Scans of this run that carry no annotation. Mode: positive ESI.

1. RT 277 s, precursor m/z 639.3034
124.081  6 / 200.148  9 / 219.115  6 / 221.138  6 / 256.153  7 /
257.127  22 / 275.142  11 / 301.156  51 / 303.128  6 / 312.155  6 /
328.146  10 / 329.149  17 / 346.130  7 / 385.180  8 / 401.167  9 /
429.165  34 / 430.164  11 / 431.177  16 / 432.198  9 / 514.208  6 /
516.233  29 / 577.219  9 / 591.636  6 / 621.309  7 / 622.272  6 /
631.048  6 / 637.291  15 / 639.302  100

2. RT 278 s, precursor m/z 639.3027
124.077  9 / 133.086  11 / 192.099  8 / 209.127  9 / 214.115  7 /
257.128  10 / 275.130  8 / 285.161  8 / 297.165  8 / 300.146  7 /
301.155  80 / 302.158  18 / 303.162  11 / 327.131  10 / 328.146  9 /
329.148  12 / 354.153  9 / 429.166  28 / 430.153  12 / 431.181  29 /
432.183  28 / 440.160  9 / 498.230  9 / 516.232  26 / 587.283  8 /
636.346  9 / 637.293  20 / 639.304  100

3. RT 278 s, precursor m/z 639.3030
124.078  9 / 133.088  14 / 145.103  8 / 157.103  10 / 168.105  10 /
183.135  14 / 216.132  9 / 221.138  9 / 243.145  8 / 255.157  13 /
271.171  10 / 286.128  19 / 299.145  11 / 300.143  14 / 301.156  100 /
302.163  16 / 328.145  31 / 329.152  16 / 385.183  8 / 394.759  9 /
395.163  8 / 429.166  43 / 430.162  9 / 431.177  30 / 516.233  40 /
517.255  19 / 637.277  30 / 639.302  87

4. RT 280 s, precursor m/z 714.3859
122.973  5 / 127.081  5 / 133.083  8 / 135.115  8 / 148.119  6 /
164.070  7 / 269.135  5 / 287.142  6 / 301.160  14 / 337.181  5 /
359.188  6 / 376.174  7 / 391.201  6 / 392.073  5 / 393.196  7 /
404.196  7 / 405.201  7 / 446.210  6 / 447.207  8 / 464.219  70 /
465.219  25 / 466.230  19 / 589.302  100 / 590.304  27 / 591.321  9 /
712.344  10 / 712.423  8 / 714.386  57

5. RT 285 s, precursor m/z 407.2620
77.037  37 / 86.099  35 / 87.043  56 / 119.085  35 / 122.095  39 /
151.112  34 / 155.091  49 / 159.150  42 / 173.094  86 / 173.129  91 /
174.096  36 / 177.089  37 / 187.113  100 / 211.114  36 / 213.133  40 /
239.140  36 / 240.765  54 / 247.153  39 / 251.182  47 / 267.169  33 /
289.089  42 / 289.160  35 / 347.176  34 / 372.224  43 / 373.277  43 /
387.265  51 / 388.265  49 / 389.224  45

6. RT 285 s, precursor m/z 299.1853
91.059  10 / 93.071  7 / 107.085  8 / 109.103  8 / 120.955  8 /
121.103  6 / 126.041  8 / 135.128  9 / 149.138  9 / 151.073  15 /
168.085  7 / 170.079  9 / 179.140  8 / 185.134  8 / 195.070  6 /
205.190  8 / 215.058  6 / 224.124  6 / 225.050  7 / 232.112  6 /
242.171  8 / 252.112  11 / 279.239  10 / 280.240  13 / 280.932  6 /
283.173  14 / 297.205  10 / 299.182  100

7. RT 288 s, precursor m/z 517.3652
113.096  2 / 121.066  3 / 145.100  2 / 147.119  3 / 161.129  3 /
173.115  3 / 181.158  2 / 223.166  2 / 300.833  3 / 367.668  2 /
381.315  4 / 399.325  4 / 400.321  7 / 401.340  3 / 417.337  5 /
418.345  3 / 430.149  2 / 437.313  2 / 438.298  2 / 446.325  100 /
447.330  22 / 448.328  4 / 481.287  3 / 497.292  4 / 514.328  2 /
515.269  3 / 515.383  2 / 517.364  44

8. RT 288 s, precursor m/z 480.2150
117.071  14 / 121.070  10 / 123.121  18 / 133.100  11 / 145.056  12 /
147.113  13 / 167.833  15 / 177.086  12 / 183.093  13 / 213.164  13 /
223.098  11 / 225.159  15 / 273.130  11 / 284.170  12 / 291.173  14 /
299.145  22 / 300.138  10 / 318.172  10 / 333.188  10 / 371.148  11 /
371.986  10 / 452.241  18 / 462.208  24 / 477.294  11 / 477.349  11 /
478.169  12 / 478.318  35 / 480.217  100

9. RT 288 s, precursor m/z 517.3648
89.062  5 / 109.102  3 / 133.083  4 / 135.116  4 / 145.107  3 /
160.119  2 / 161.137  3 / 197.071  3 / 201.169  3 / 216.191  3 /
219.176  3 / 383.208  2 / 383.332  4 / 384.338  3 / 400.333  3 /
401.349  3 / 416.357  2 / 417.342  7 / 428.314  4 / 434.365  3 /
446.329  100 / 447.331  51 / 448.335  12 / 479.272  6 / 480.295  3 /
515.291  8 / 515.362  3 / 517.363  64

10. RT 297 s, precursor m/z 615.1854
81.033  4 / 81.071  5 / 89.061  3 / 115.072  3 / 117.089  5 /
117.988  4 / 144.085  5 / 159.059  4 / 175.136  10 / 184.098  4 /
207.134  4 / 233.176  7 / 351.255  7 / 367.675  4 / 493.219  4 /
496.146  8 / 497.151  20 / 498.157  5 / 516.134  4 / 519.376  4 /
543.105  4 / 556.164  23 / 558.184  4 / 576.940  5 / 599.437  11 /
613.301  6 / 613.412  7 / 615.178  100

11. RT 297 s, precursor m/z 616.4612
117.092  23 / 171.126  12 / 204.976  16 / 233.171  19 / 241.946  13 /
243.940  16 / 245.936  27 / 246.924  15 / 250.909  11 / 269.934  17 /
274.928  11 / 286.147  11 / 291.221  17 / 322.145  11 / 393.966  13 /
413.978  12 / 415.975  11 / 475.989  14 / 497.151  38 / 511.167  12 /
556.166  12 / 557.168  16 / 558.023  19 / 599.444  22 / 613.281  15 /
613.343  11 / 614.311  13 / 616.470  100

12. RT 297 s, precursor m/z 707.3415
89.059  15 / 131.012  8 / 295.157  8 / 299.149  13 / 353.166  8 /
357.161  9 / 385.153  26 / 397.149  12 / 399.180  10 / 409.236  14 /
411.167  12 / 413.180  8 / 427.245  8 / 429.196  12 / 431.205  11 /
440.168  8 / 441.176  20 / 457.179  50 / 458.186  100 / 459.187  76 /
460.193  24 / 582.258  46 / 583.264  33 / 585.290  9 / 677.829  9 /
705.336  9 / 705.442  12 / 707.344  75

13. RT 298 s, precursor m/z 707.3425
131.067  7 / 138.094  6 / 307.176  6 / 357.160  8 / 367.148  8 /
367.185  9 / 372.177  6 / 385.154  19 / 385.193  10 / 386.153  8 /
397.155  14 / 398.154  10 / 399.179  10 / 409.314  6 / 412.173  6 /
413.182  19 / 431.199  12 / 440.164  7 / 441.182  13 / 457.179  48 /
458.185  100 / 459.186  74 / 460.196  19 / 538.273  6 / 582.261  35 /
583.269  12 / 584.263  7 / 707.344  62

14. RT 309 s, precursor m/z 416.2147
83.049  2 / 91.054  1 / 107.086  3 / 111.044  2 / 117.071  2 /
119.086  100 / 120.088  10 / 129.055  1 / 133.066  4 / 135.081  18 /
136.083  2 / 147.067  4 / 161.131  1 / 203.142  2 / 213.164  1 /
221.159  2 / 229.155  3 / 281.137  2 / 281.179  2 / 341.200  1 /
342.205  1 / 379.298  1 / 391.148  2 / 392.145  1 / 397.286  1 /
401.232  1 / 409.152  1 / 416.218  2

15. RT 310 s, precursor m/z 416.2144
85.029  1 / 91.054  2 / 107.087  1 / 117.068  1 / 119.086  100 /
120.089  11 / 125.095  1 / 129.053  2 / 133.064  4 / 135.080  14 /
136.086  2 / 137.131  1 / 147.066  1 / 163.148  1 / 201.160  1 /
213.160  1 / 281.138  3 / 341.187  1 / 381.313  1 / 391.151  1 /
392.210  1 / 397.306  2 / 409.159  1 / 416.211  4

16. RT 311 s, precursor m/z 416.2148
91.054  4 / 95.092  2 / 99.041  2 / 105.070  2 / 107.081  2 /
109.094  2 / 119.086  100 / 120.088  10 / 121.100  3 / 133.062  2 /
133.101  2 / 135.080  13 / 136.081  5 / 147.065  2 / 147.108  2 /
159.116  2 / 161.133  3 / 179.143  2 / 185.130  3 / 203.142  2 /
222.161  2 / 269.193  2 / 281.173  2 / 355.125  3 / 391.141  2 /
397.313  3 / 414.297  2 / 416.210  2

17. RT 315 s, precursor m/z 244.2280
82.071  9 / 92.958  10 / 109.099  10 / 121.104  8 / 134.104  8 /
141.133  10 / 150.090  11 / 178.072  8 / 184.204  24 / 185.203  9 /
202.219  76 / 203.222  31 / 219.881  5 / 220.118  14 / 223.144  10 /
226.193  25 / 226.219  17 / 227.228  13 / 244.229  100

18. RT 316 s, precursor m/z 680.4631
81.068  3 / 89.057  4 / 118.086  3 / 131.048  3 / 135.013  3 /
138.078  7 / 177.114  8 / 199.145  6 / 245.124  3 / 247.040  5 /
251.125  4 / 266.192  4 / 276.158  3 / 302.202  5 / 302.825  4 /
304.127  6 / 335.171  8 / 361.241  4 / 385.119  4 / 546.194  4 /
559.272  3 / 561.312  3 / 601.358  4 / 646.373  4 / 655.294  3 /
677.384  4 / 678.383  4 / 680.468  100

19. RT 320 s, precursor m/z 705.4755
133.103  4 / 147.121  5 / 161.133  4 / 163.150  6 / 187.143  4 /
189.163  4 / 195.143  4 / 199.147  8 / 209.151  4 / 213.164  5 /
221.160  4 / 225.163  6 / 247.174  11 / 249.139  4 / 249.188  4 /
321.266  5 / 337.251  20 / 355.262  31 / 356.264  8 / 357.280  100 /
358.283  19 / 373.274  31 / 374.281  11 / 375.288  11 / 581.228  5 /
582.247  4 / 669.432  4 / 703.423  7

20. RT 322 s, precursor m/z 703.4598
133.102  2 / 135.116  3 / 145.101  3 / 147.117  4 / 161.135  2 /
175.149  2 / 199.150  4 / 201.163  2 / 211.149  6 / 213.166  4 /
214.174  2 / 227.180  2 / 229.161  4 / 231.177  2 / 235.171  2 /
247.171  5 / 261.185  3 / 285.224  5 / 313.214  2 / 319.247  6 /
337.253  35 / 338.257  10 / 355.263  100 / 356.266  27 / 357.279  9 /
373.274  77 / 374.277  24 / 375.282  2

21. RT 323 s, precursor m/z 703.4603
147.118  4 / 157.099  3 / 159.120  3 / 161.135  3 / 175.154  2 /
183.119  4 / 199.144  4 / 211.147  3 / 213.163  3 / 221.149  3 /
227.184  3 / 229.155  2 / 241.164  2 / 247.172  3 / 261.184  5 /
285.221  4 / 319.241  7 / 337.255  25 / 338.257  13 / 339.260  4 /
355.264  92 / 356.267  26 / 357.276  6 / 373.217  2 / 373.275  100 /
374.279  20 / 580.250  2 / 581.261  3

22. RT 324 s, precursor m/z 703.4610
149.131  5 / 159.117  7 / 161.134  8 / 169.101  4 / 195.138  4 /
199.147  7 / 201.168  4 / 213.163  11 / 227.179  4 / 247.171  9 /
261.175  4 / 281.190  5 / 285.183  6 / 319.220  4 / 319.245  9 /
337.255  38 / 338.257  4 / 355.264  86 / 356.267  39 / 357.279  7 /
373.273  100 / 374.280  28 / 375.287  9 / 405.154  4 / 417.183  4 /
522.239  4 / 581.248  7 / 701.363  4

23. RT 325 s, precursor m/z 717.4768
131.088  6 / 133.094  5 / 157.103  9 / 171.119  6 / 195.138  9 /
199.149  9 / 213.163  7 / 225.166  19 / 256.163  6 / 272.207  6 /
281.198  12 / 285.184  6 / 337.253  22 / 338.256  11 / 345.206  8 /
355.002  7 / 355.265  98 / 356.185  6 / 356.264  18 / 357.275  13 /
373.274  100 / 374.272  15 / 408.312  8 / 521.269  10 / 643.331  8 /
645.315  6 / 714.456  6 / 714.496  6

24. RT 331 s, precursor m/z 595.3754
102.070  2 / 147.121  2 / 173.026  2 / 173.085  2 / 200.098  2 /
273.185  2 / 276.244  3 / 287.205  4 / 288.203  2 / 289.203  3 /
298.180  2 / 304.225  2 / 309.184  100 / 310.187  21 / 311.192  6 /
313.247  2 / 327.193  3 / 355.185  3 / 415.213  5 / 416.216  2 /
455.298  2 / 475.222  3 / 477.282  2 / 515.282  3 / 535.248  4 /
592.324  2 / 593.382  2 / 595.376  24

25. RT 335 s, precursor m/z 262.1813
135.118  5 / 160.074  2 / 171.992  4 / 172.115  2 / 173.083  6 /
175.097  2 / 186.092  5 / 186.129  3 / 189.119  4 / 202.124  2 /
208.225  3 / 214.130  12 / 216.144  4 / 228.984  2 / 229.146  52 /
229.178  3 / 230.152  14 / 240.100  2 / 244.121  3 / 244.170  82 /
245.175  28 / 246.080  3 / 262.182  100

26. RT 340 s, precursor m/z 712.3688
91.055  6 / 133.086  18 / 227.201  7 / 230.144  6 / 255.150  6 /
260.176  6 / 299.141  8 / 309.186  6 / 312.741  6 / 319.265  6 /
329.149  8 / 349.174  10 / 351.259  6 / 371.165  21 / 412.293  12 /
420.189  9 / 421.185  7 / 527.248  6 / 528.269  16 / 587.286  100 /
588.293  47 / 589.295  9 / 651.329  14 / 670.413  7 / 692.415  6 /
709.346  10 / 709.386  7 / 712.371  39

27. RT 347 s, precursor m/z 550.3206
89.058  24 / 130.079  8 / 131.084  13 / 133.096  8 / 141.097  8 /
177.091  11 / 177.127  31 / 189.092  7 / 197.033  8 / 210.119  9 /
223.208  8 / 237.146  10 / 238.154  11 / 261.128  8 / 287.165  8 /
297.170  9 / 339.727  8 / 357.193  100 / 357.405  8 / 358.193  20 /
417.215  46 / 446.266  8 / 451.372  8 / 459.211  11 / 497.370  10 /
547.349  28 / 548.341  10 / 548.372  10

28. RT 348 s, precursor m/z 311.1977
82.067  3 / 95.084  3 / 97.101  3 / 102.952  3 / 111.045  3 /
113.035  2 / 137.098  2 / 165.071  2 / 167.090  2 / 195.179  2 /
235.176  3 / 258.140  2 / 265.126  2 / 268.203  2 / 273.132  3 /
276.239  2 / 292.230  2 / 293.098  3 / 295.229  2 / 307.361  2 /
307.767  2 / 311.198  100

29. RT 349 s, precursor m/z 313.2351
75.024  2 / 81.033  2 / 107.084  2 / 111.045  1 / 111.116  1 /
155.148  2 / 194.948  2 / 199.045  2 / 207.203  2 / 222.088  2 /
246.069  2 / 278.146  2 / 295.184  2 / 300.068  3 / 311.198  27 /
313.235  100

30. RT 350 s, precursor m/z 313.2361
113.098  1 / 135.118  1 / 148.988  1 / 153.052  1 / 212.175  1 /
225.236  1 / 231.209  1 / 239.182  1 / 270.268  1 / 272.134  1 /
276.297  1 / 295.181  1 / 311.199  12 / 313.236  100

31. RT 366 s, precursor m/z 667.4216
87.045  25 / 89.060  78 / 121.068  14 / 127.149  18 / 133.086  100 /
155.098  11 / 166.089  11 / 177.113  46 / 188.101  12 / 199.127  18 /
210.120  17 / 221.138  19 / 243.151  15 / 247.207  36 / 265.167  12 /
291.235  20 / 333.219  14 / 352.748  11 / 407.203  12 / 451.229  13 /
659.749  18 / 660.087  15 / 662.072  10 / 664.102  11 / 664.440  18 /
665.422  66 / 665.759  43 / 667.414  35

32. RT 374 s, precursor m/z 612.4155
85.101  2 / 87.044  3 / 89.059  12 / 121.065  2 / 127.149  2 /
133.086  18 / 144.077  2 / 165.093  3 / 166.092  2 / 177.113  8 /
221.141  3 / 227.201  100 / 228.205  13 / 247.208  6 / 254.145  2 /
291.232  6 / 335.258  2 / 451.232  3 / 540.834  3 / 541.328  2 /
597.423  16 / 598.427  3 / 603.906  13 / 604.404  13 / 604.906  4 /
606.380  7 / 606.882  5 / 612.417  22

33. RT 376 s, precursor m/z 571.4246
85.101  2 / 87.044  2 / 89.060  11 / 121.065  4 / 124.081  1 /
133.087  12 / 155.099  1 / 165.091  2 / 177.113  6 / 199.127  2 /
221.140  3 / 227.201  100 / 228.205  14 / 229.209  1 / 247.206  3 /
265.167  1 / 291.232  3 / 499.287  2 / 553.397  12 / 554.397  4 /
559.875  2 / 560.378  2 / 562.352  3 / 562.861  2 / 568.391  2 /
568.892  2 / 569.388  1 / 571.424  10

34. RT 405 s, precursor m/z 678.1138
87.046  17 / 89.059  79 / 90.060  15 / 117.093  22 / 121.103  16 /
131.087  18 / 133.087  100 / 135.114  14 / 166.092  20 / 177.114  42 /
189.165  22 / 210.123  19 / 221.141  13 / 247.208  15 / 320.191  19 /
356.945  17 / 357.276  24 / 499.305  33 / 557.339  14 / 559.327  27 /
605.377  18 / 619.341  66 / 621.378  15 / 659.402  18 / 674.406  27 /
674.915  27 / 675.410  38 / 676.459  23

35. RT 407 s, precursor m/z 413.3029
95.084  11 / 97.103  10 / 107.047  7 / 109.106  16 / 119.078  6 /
122.105  6 / 123.118  9 / 133.087  5 / 136.119  6 / 137.098  6 /
163.146  6 / 173.105  6 / 191.180  7 / 197.136  6 / 222.800  7 /
227.143  10 / 233.228  18 / 234.231  20 / 251.234  6 / 261.216  6 /
277.214  8 / 367.307  7 / 383.159  9 / 395.300  7 / 395.330  8 /
397.346  6 / 411.285  18 / 413.302  100

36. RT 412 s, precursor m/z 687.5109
85.059  3 / 85.105  3 / 87.044  5 / 89.061  17 / 107.086  3 /
123.082  5 / 129.073  3 / 133.086  8 / 135.114  3 / 177.115  11 /
199.129  4 / 215.180  3 / 239.150  6 / 255.233  100 / 256.237  17 /
298.204  3 / 343.286  4 / 353.213  3 / 375.244  3 / 386.304  4 /
506.349  3 / 613.353  4 / 669.475  9 / 684.407  5 / 684.480  5 /
684.514  3 / 685.419  6 / 687.509  17

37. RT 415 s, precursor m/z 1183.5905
145.103  7 / 157.103  7 / 183.117  11 / 251.183  6 / 763.458  7 /
823.457  11 / 824.454  6 / 881.494  6 / 883.488  12 / 884.480  5 /
943.503  16 / 967.469  6 / 1003.527  7 / 1004.534  12 / 1005.554  6 /
1061.580  5 / 1063.556  15 / 1064.576  5 / 1065.555  6 / 1121.578  10 /
1123.559  20 / 1124.593  16 / 1125.573  7 / 1179.572  10 / 1179.665  6 /
1180.633  13 / 1181.607  32 / 1183.591  100

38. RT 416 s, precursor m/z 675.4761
85.101  24 / 89.059  42 / 93.066  22 / 131.085  16 / 133.088  18 /
145.102  20 / 165.091  20 / 166.092  38 / 171.116  16 / 177.114  28 /
187.151  16 / 189.163  32 / 221.193  16 / 254.135  15 / 291.237  29 /
359.287  17 / 439.308  18 / 477.325  17 / 499.315  33 / 537.347  21 /
657.391  20 / 667.484  21 / 672.401  15 / 672.452  15 / 673.353  21 /
673.415  31 / 673.452  35 / 675.469  100

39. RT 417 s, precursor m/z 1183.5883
129.069  6 / 131.086  4 / 171.122  4 / 185.131  4 / 205.104  4 /
311.294  5 / 381.172  5 / 502.378  4 / 581.396  5 / 823.456  10 /
883.496  7 / 884.502  6 / 943.504  6 / 1003.530  11 / 1004.528  5 /
1061.581  4 / 1063.545  17 / 1064.551  9 / 1121.580  5 / 1122.620  6 /
1123.571  15 / 1124.571  9 / 1125.573  6 / 1179.641  10 / 1180.593  6 /
1181.510  4 / 1181.606  45 / 1183.588  100

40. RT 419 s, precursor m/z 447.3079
97.103  10 / 98.984  6 / 135.116  6 / 136.078  17 / 137.100  7 /
149.103  9 / 165.093  29 / 165.127  8 / 182.077  5 / 205.124  5 /
226.041  8 / 227.091  5 / 227.184  8 / 237.261  7 / 261.182  5 /
263.200  5 / 267.860  8 / 294.122  7 / 321.169  9 / 375.214  6 /
390.052  7 / 412.337  6 / 413.304  5 / 427.354  11 / 431.293  6 /
444.335  5 / 445.313  6 / 447.310  100

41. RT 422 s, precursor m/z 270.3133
109.100  51 / 147.121  68 / 173.076  36 / 173.127  49 / 185.992  30 /
189.170  77 / 211.198  34 / 229.219  100 / 233.233  60 / 247.237  43

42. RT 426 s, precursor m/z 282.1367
109.103  6 / 110.107  7 / 127.085  6 / 133.104  11 / 135.050  6 /
135.115  8 / 167.140  6 / 171.137  9 / 180.062  6 / 193.071  8 /
199.077  6 / 200.088  7 / 207.093  22 / 213.094  8 / 214.106  6 /
215.107  24 / 222.107  12 / 223.119  9 / 228.108  9 / 241.124  24 /
242.133  11 / 246.087  8 / 252.129  100 / 259.135  7 / 264.129  28 /
264.159  9 / 265.137  9 / 282.139  36

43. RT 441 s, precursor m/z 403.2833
97.065  7 / 108.088  4 / 109.066  19 / 135.113  3 / 137.037  3 /
137.095  3 / 149.137  5 / 171.116  6 / 195.125  3 / 255.205  4 /
260.169  5 / 266.132  2 / 266.229  4 / 328.132  4 / 342.183  4 /
366.326  4 / 383.326  3 / 384.330  4 / 399.651  4 / 400.269  3 /
401.288  3 / 401.342  31 / 403.283  100

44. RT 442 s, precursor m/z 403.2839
95.086  5 / 97.063  5 / 97.097  4 / 109.068  10 / 136.125  5 /
151.150  4 / 155.018  5 / 155.104  4 / 161.131  4 / 162.134  4 /
163.052  5 / 172.144  5 / 177.163  4 / 186.055  5 / 187.126  4 /
193.197  4 / 226.145  5 / 229.182  4 / 263.242  5 / 277.010  5 /
291.236  4 / 331.260  5 / 331.304  4 / 355.258  4 / 361.259  4 /
369.221  4 / 401.340  41 / 403.282  100

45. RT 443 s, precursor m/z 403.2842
91.040  9 / 109.096  5 / 135.117  7 / 168.003  5 / 171.140  8 /
205.203  14 / 259.248  7 / 262.158  9 / 279.155  10 / 296.302  6 /
305.128  8 / 314.254  7 / 319.296  7 / 325.292  7 / 345.155  7 /
361.350  7 / 383.327  6 / 401.279  9 / 401.337  23 / 403.283  100

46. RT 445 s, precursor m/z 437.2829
89.061  5 / 98.957  5 / 98.985  77 / 109.088  5 / 115.056  6 /
115.072  6 / 121.105  7 / 159.120  8 / 180.096  6 / 183.096  8 /
199.175  4 / 203.118  9 / 205.097  8 / 228.097  5 / 256.173  8 /
259.211  4 / 259.239  7 / 261.219  4 / 289.144  7 / 308.129  6 /
353.206  5 / 377.162  6 / 377.269  14 / 378.260  5 / 432.159  5 /
435.300  5 / 435.365  7 / 437.285  100

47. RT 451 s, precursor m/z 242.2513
187.074  13 / 226.896  22 / 242.252  100

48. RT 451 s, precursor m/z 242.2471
85.100  90 / 99.117  55 / 108.049  87 / 113.132  85 / 127.148  100 /
140.140  75

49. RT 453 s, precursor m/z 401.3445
111.083  6 / 133.087  8 / 133.106  5 / 135.114  7 / 137.059  100 /
138.064  11 / 139.146  7 / 151.081  6 / 152.077  8 / 153.167  9 /
157.102  7 / 163.073  16 / 165.091  5 / 167.178  7 / 173.097  5 /
175.099  7 / 177.093  43 / 201.080  7 / 220.137  6 / 251.280  5 /
252.278  5 / 253.175  8 / 261.185  9 / 291.233  5 / 301.104  7 /
381.249  8 / 399.275  12 / 399.339  14

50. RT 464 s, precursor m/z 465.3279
97.100  49 / 111.116  62 / 127.142  48 / 128.061  38 / 168.073  39 /
180.073  48 / 181.951  36 / 183.174  36 / 191.111  61 / 191.181  34 /
195.096  38 / 203.109  33 / 239.143  51 / 259.207  36 / 268.264  41 /
276.159  69 / 287.207  38 / 341.285  100 / 345.280  61 / 347.218  43 /
363.290  34 / 402.264  38 / 405.295  61 / 406.301  34 / 415.355  36 /
421.360  98 / 423.328  38 / 446.167  41

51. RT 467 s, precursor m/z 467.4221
87.045  7 / 123.116  7 / 130.087  7 / 131.087  7 / 133.085  8 /
150.140  8 / 155.142  8 / 163.148  8 / 195.191  7 / 199.167  8 /
205.086  8 / 212.234  8 / 217.194  7 / 271.222  11 / 278.284  12 /
285.122  9 / 289.284  18 / 315.243  8 / 334.249  9 / 341.317  16 /
342.306  10 / 349.359  7 / 354.223  7 / 405.302  15 / 421.365  7 /
459.181  7 / 465.315  78 / 467.422  100

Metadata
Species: Homo sapiens
Acquired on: maXis
Study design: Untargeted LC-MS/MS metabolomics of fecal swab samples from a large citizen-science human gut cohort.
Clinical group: unhealthy (not otherwise specified)
Extract: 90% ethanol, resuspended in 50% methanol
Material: feces
Study: AmericanGut3K dataset
MassIVE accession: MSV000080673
